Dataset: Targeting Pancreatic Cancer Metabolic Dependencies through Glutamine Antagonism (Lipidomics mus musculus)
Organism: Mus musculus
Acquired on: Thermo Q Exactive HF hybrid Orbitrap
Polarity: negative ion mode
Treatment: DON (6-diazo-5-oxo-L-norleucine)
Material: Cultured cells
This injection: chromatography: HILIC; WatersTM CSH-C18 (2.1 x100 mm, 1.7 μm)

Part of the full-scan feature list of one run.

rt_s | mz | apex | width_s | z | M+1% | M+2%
8 | 1265.9827 | 3.7e4 | 6 | 1 | 28 | -
8 | 430.9771 | 2.5e4 | 6 | - | - | -
8 | 1165.9896 | 2.3e4 | 6 | - | - | -
8 | 596.9632 | 2.1e4 | 4 | - | - | -
8 | 660.9595 | 1.9e4 | 6 | - | - | -
8 | 808.9543 | 7.9e3 | 6 | - | - | -
8 | 476.9826 | 7.0e3 | 5 | - | - | -
9 | 1465.9700 | 6.0e4 | 7 | - | - | -
9 | 1865.9449 | 4.8e4 | 9 | 1 | 42 | 11
9 | 1365.9762 | 4.4e4 | 7 | 1 | 28 | -
9 | 381.1094 | 2.0e4 | 6 | - | - | -
9 | 379.1088 | 1.6e4 | 7 | 1 | 35 | -
9 | 1965.9380 | 1.4e4 | 12 | 1 | 47 | -
9 | 377.1092 | 9.0e3 | 6 | - | - | -
9 | 494.1065 | 6.4e3 | 7 | - | - | -
11 | 377.2732 | 4.8e4 | 54 | 1 | 20 | -
11 | 502.9952 | 6.1e3 | 12 | - | - | -
11 | 517.0105 | 5.9e3 | 13 | - | - | -
12 | 488.9984 | 6.7e3 | 13 | - | - | -
12 | 507.0068 | 5.9e3 | 21 | - | - | -
20 | 420.9658 | 1.1e4 | 45 | - | - | -
20 | 1679.9742 | 7.3e3 | 22 | - | - | -
21 | 1779.9683 | 7.0e3 | 33 | 1 | 36 | -
24 | 352.9782 | 9.2e3 | 51 | - | - | -
26 | 434.9811 | 1.1e4 | 49 | - | - | -
28 | 362.1225 | 4.3e4 | 4 | - | - | -
29 | 366.9937 | 8.9e3 | 47 | - | - | -
29 | 593.1616 | 7.7e3 | 7 | 1 | 44 | -
38 | 501.1350 | 5.9e3 | 32 | 1 | 38 | 37
41 | 412.9670 | 6.7e3 | 51 | - | - | -
42 | 385.3075 | 1.5e4 | 4 | - | - | -
45 | 448.9968 | 6.7e3 | 46 | - | - | -
48 | 508.9856 | 8.2e3 | 49 | - | - | -
49 | 411.3231 | 1.1e4 | 5 | - | - | -
57 | 494.9702 | 6.9e3 | 50 | - | - | -
57 | 359.1843 | 5.9e3 | 24 | - | - | -
59 | 358.9951 | 1.7e4 | 49 | - | - | -
59 | 440.9982 | 1.2e4 | 47 | - | - | -
61 | 473.2829 | 1.7e4 | 5 | - | - | -
62 | 426.9825 | 1.2e4 | 49 | - | - | -
62 | 350.9359 | 8.9e3 | 47 | 1 | 29 | -
66 | 587.0306 | 1.8e4 | 5 | - | - | -
67 | 410.7325 | 2.0e4 | 4 | - | - | -
67 | 352.7739 | 2.0e4 | 4 | - | - | -
67 | 662.1031 | 1.3e4 | 10 | - | - | -
67 | 388.0143 | 1.2e4 | 7 | - | - | -
67 | 404.0146 | 8.6e3 | 7 | - | - | -
67 | 394.2632 | 8.2e3 | 8 | - | - | -
67 | 376.7908 | 8.0e3 | 5 | - | - | -
67 | 376.0434 | 7.9e3 | 8 | - | - | -
67 | 391.0182 | 7.5e3 | 7 | - | - | -
69 | 606.0752 | 5.5e4 | 7 | 1 | 18 | -
69 | 360.0717 | 3.9e4 | 7 | - | - | -
69 | 720.0618 | 2.3e4 | 7 | 1 | 28 | 34
69 | 410.1570 | 1.9e4 | 5 | - | - | -
69 | 352.2132 | 1.5e4 | 8 | - | - | -
69 | 576.0312 | 1.4e4 | 5 | - | - | -
69 | 535.0377 | 1.4e4 | 7 | - | - | -
69 | 660.2531 | 1.4e4 | 5 | - | - | -
69 | 558.0648 | 1.4e4 | 7 | - | - | -
69 | 497.1894 | 1.2e4 | 5 | - | - | -
69 | 613.1408 | 9.3e3 | 5 | - | - | -
69 | 778.0204 | 8.3e3 | 7 | - | - | -
69 | 611.1456 | 7.8e3 | 7 | - | - | -
69 | 664.1190 | 6.4e3 | 5 | - | - | -
70 | 371.0596 | 4.6e4 | 5 | 1 | 20 | -
70 | 742.2191 | 3.4e4 | 5 | - | - | -
70 | 357.1413 | 3.4e4 | 7 | 1 | 14 | -
70 | 540.0542 | 3.1e4 | 7 | 1 | 17 | -
70 | 838.0074 | 3.0e4 | 8 | - | - | -
70 | 698.0797 | 2.9e4 | 7 | - | - | -
70 | 362.0510 | 1.9e4 | 5 | - | - | -
70 | 371.1048 | 1.1e4 | 5 | - | - | -
70 | 362.1030 | 1.1e4 | 5 | - | - | -
70 | 411.0078 | 8.8e3 | 5 | - | - | -
70 | 408.1626 | 8.3e3 | 5 | - | - | -
70 | 392.1677 | 7.3e3 | 5 | - | - | -
71 | 467.9452 | 5.0e4 | 5 | - | - | -
71 | 379.0830 | 4.7e4 | 4 | - | - | -
71 | 407.9897 | 2.9e4 | 5 | - | - | -
71 | 383.1145 | 2.8e4 | 5 | - | - | -
71 | 371.1569 | 2.7e4 | 7 | - | - | -
71 | 469.9423 | 2.6e4 | 5 | - | - | -
71 | 385.1727 | 2.1e4 | 6 | - | - | -
71 | 527.9010 | 1.9e4 | 5 | - | - | -
71 | 394.1620 | 1.4e4 | 5 | - | - | -
71 | 379.1012 | 1.4e4 | 4 | - | - | -
71 | 399.1883 | 6.7e3 | 5 | - | - | -
72 | 525.9040 | 3.0e4 | 5 | - | - | -
72 | 583.8629 | 1.8e4 | 5 | - | - | -
72 | 641.8220 | 1.4e4 | 4 | - | - | -
75 | 498.9566 | 6.3e4 | 4 | - | - | -
75 | 416.9536 | 5.5e4 | 6 | - | - | -
75 | 512.9718 | 5.2e4 | 4 | - | - | -
75 | 580.9600 | 5.1e4 | 4 | - | - | -
75 | 566.9442 | 5.0e4 | 6 | - | - | -
75 | 484.9409 | 4.5e4 | 7 | - | - | -
75 | 634.9318 | 3.0e4 | 6 | - | - | -
76 | 485.0238 | 6.4e4 | 6 | - | - | -
76 | 919.0016 | 5.9e4 | 6 | - | - | -
76 | 471.0078 | 5.7e4 | 6 | - | - | -
76 | 498.0556 | 4.8e4 | 5 | - | - | -
76 | 486.9612 | 4.1e4 | 6 | - | - | -
76 | 986.9889 | 4.0e4 | 6 | - | - | -
76 | 456.9924 | 3.5e4 | 7 | - | - | -
76 | 662.0621 | 3.5e4 | 5 | - | - | -
76 | 635.0145 | 3.4e4 | 5 | - | - | -
76 | 676.0775 | 3.2e4 | 7 | - | - | -
76 | 538.9953 | 2.9e4 | 9 | - | - | -
76 | 717.0176 | 2.4e4 | 6 | - | - | -
76 | 463.3280 | 2.3e4 | 9 | - | - | -
76 | 514.0503 | 2.2e4 | 7 | - | - | -
76 | 620.9994 | 2.0e4 | 5 | - | - | -
76 | 374.9896 | 2.0e4 | 9 | - | - | -
76 | 703.0019 | 1.9e4 | 6 | - | - | -
76 | 500.9982 | 1.9e4 | 7 | - | - | -
76 | 418.0320 | 1.8e4 | 6 | - | - | -
76 | 568.9855 | 1.8e4 | 7 | - | - | -
76 | 566.0432 | 1.8e4 | 7 | - | - | -
76 | 486.9825 | 1.6e4 | 9 | - | - | -
76 | 688.9864 | 1.5e4 | 10 | - | - | -
76 | 505.3750 | 1.5e4 | 9 | - | - | -
76 | 732.9912 | 1.4e4 | 6 | - | - | -
76 | 636.9737 | 1.4e4 | 9 | - | - | -
76 | 500.0349 | 1.3e4 | 7 | - | - | -
76 | 408.1423 | 1.2e4 | 24 | - | - | -
76 | 896.9155 | 1.2e4 | 7 | - | - | -
76 | 376.9667 | 1.2e4 | 11 | - | - | -
76 | 786.9637 | 1.1e4 | 9 | - | - | -
76 | 718.9763 | 1.1e4 | 9 | - | - | -
76 | 866.9249 | 1.0e4 | 9 | - | - | -
76 | 785.0054 | 1.0e4 | 14 | - | - | -
78 | 636.9521 | 6.4e4 | 6 | - | - | -
78 | 904.9858 | 6.4e4 | 6 | - | - | -
78 | 786.9433 | 6.3e4 | 6 | - | - | -
78 | 718.9554 | 6.1e4 | 6 | - | - | -
78 | 568.9644 | 6.0e4 | 6 | - | - | -
78 | 704.9398 | 5.9e4 | 7 | - | - | -
78 | 622.9367 | 5.7e4 | 9 | - | - | -
78 | 868.9463 | 5.7e4 | 5 | - | - | -
78 | 800.9589 | 5.5e4 | 5 | - | - | -
78 | 890.9705 | 5.4e4 | 7 | - | - | -
78 | 854.9304 | 5.4e4 | 7 | - | - | -
78 | 650.9680 | 5.2e4 | 6 | - | - | -
78 | 554.9487 | 5.0e4 | 6 | - | - | -
78 | 988.9467 | 4.4e4 | 6 | - | - | -
78 | 936.9336 | 4.4e4 | 6 | - | - | -
78 | 540.9332 | 4.4e4 | 9 | - | - | -
78 | 922.9179 | 4.2e4 | 7 | - | - | -
78 | 1002.9618 | 4.1e4 | 6 | - | - | -
78 | 404.9581 | 3.6e4 | 6 | - | - | -
78 | 972.9730 | 3.4e4 | 6 | - | - | -
78 | 1004.9212 | 3.2e4 | 5 | - | - | -
78 | 472.9457 | 2.2e4 | 9 | - | - | -
78 | 554.9872 | 2.1e4 | 9 | - | - | -
78 | 870.9062 | 2.1e4 | 6 | - | - | -
78 | 1042.9182 | 2.0e4 | 6 | - | - | -
78 | 1072.9067 | 1.7e4 | 6 | - | - | -
78 | 1040.9598 | 1.7e4 | 7 | - | - | -
78 | 390.9427 | 1.6e4 | 6 | - | - | -
78 | 967.9240 | 1.5e4 | 6 | - | - | -
78 | 593.1613 | 1.3e4 | 11 | - | - | -
78 | 395.1249 | 9.1e3 | 64 | - | - | -
80 | 892.9287 | 6.6e4 | 6 | - | - | -
80 | 690.9242 | 6.2e4 | 9 | - | - | -
80 | 794.9513 | 5.2e4 | 9 | - | - | -
80 | 758.9119 | 5.2e4 | 7 | - | - | -
80 | 840.9149 | 5.1e4 | 9 | - | - | -
80 | 712.9483 | 5.0e4 | 9 | - | - | -
80 | 772.9278 | 4.9e4 | 7 | - | - | -
80 | 608.9212 | 4.6e4 | 9 | - | - | -
80 | 878.9130 | 4.5e4 | 7 | - | - | -
80 | 974.9312 | 4.3e4 | 6 | - | - | -
80 | 360.9531 | 4.2e4 | 9 | - | - | -
80 | 876.9548 | 3.8e4 | 7 | - | - | -
80 | 908.9023 | 3.8e4 | 4 | - | - | -
80 | 960.9156 | 3.2e4 | 7 | - | - | -
80 | 409.1406 | 3.2e4 | 40 | 1 | 23 | -
80 | 990.9043 | 3.1e4 | 6 | - | - | -
80 | 862.9389 | 3.0e4 | 6 | - | - | -
80 | 958.9578 | 2.9e4 | 7 | - | - | -
80 | 466.9381 | 2.2e4 | 9 | - | - | -
80 | 856.8894 | 1.6e4 | 7 | - | - | -
80 | 720.9150 | 1.5e4 | 7 | - | - | -
80 | 788.9045 | 1.1e4 | 9 | - | - | -
80 | 444.9145 | 9.8e3 | 7 | - | - | -
80 | 802.9386 | 8.6e3 | 5 | - | - | -
80 | 852.9096 | 7.9e3 | 9 | - | - | -
80 | 816.8718 | 6.2e3 | 9 | - | - | -
80 | 610.8820 | 6.1e3 | 12 | - | - | -
81 | 496.9281 | 6.1e4 | 7 | - | - | -
81 | 646.9191 | 5.6e4 | 7 | - | - | -
81 | 630.9449 | 5.4e4 | 9 | - | - | -
81 | 428.9404 | 4.7e4 | 9 | - | - | -
81 | 676.9085 | 4.5e4 | 7 | - | - | -
81 | 796.9100 | 4.5e4 | 5 | - | - | -
81 | 826.8999 | 4.1e4 | 7 | - | - | -
81 | 744.8965 | 3.9e4 | 5 | - | - | -
81 | 548.9416 | 3.8e4 | 9 | - | - | -
81 | 564.9156 | 3.8e4 | 5 | - | - | -
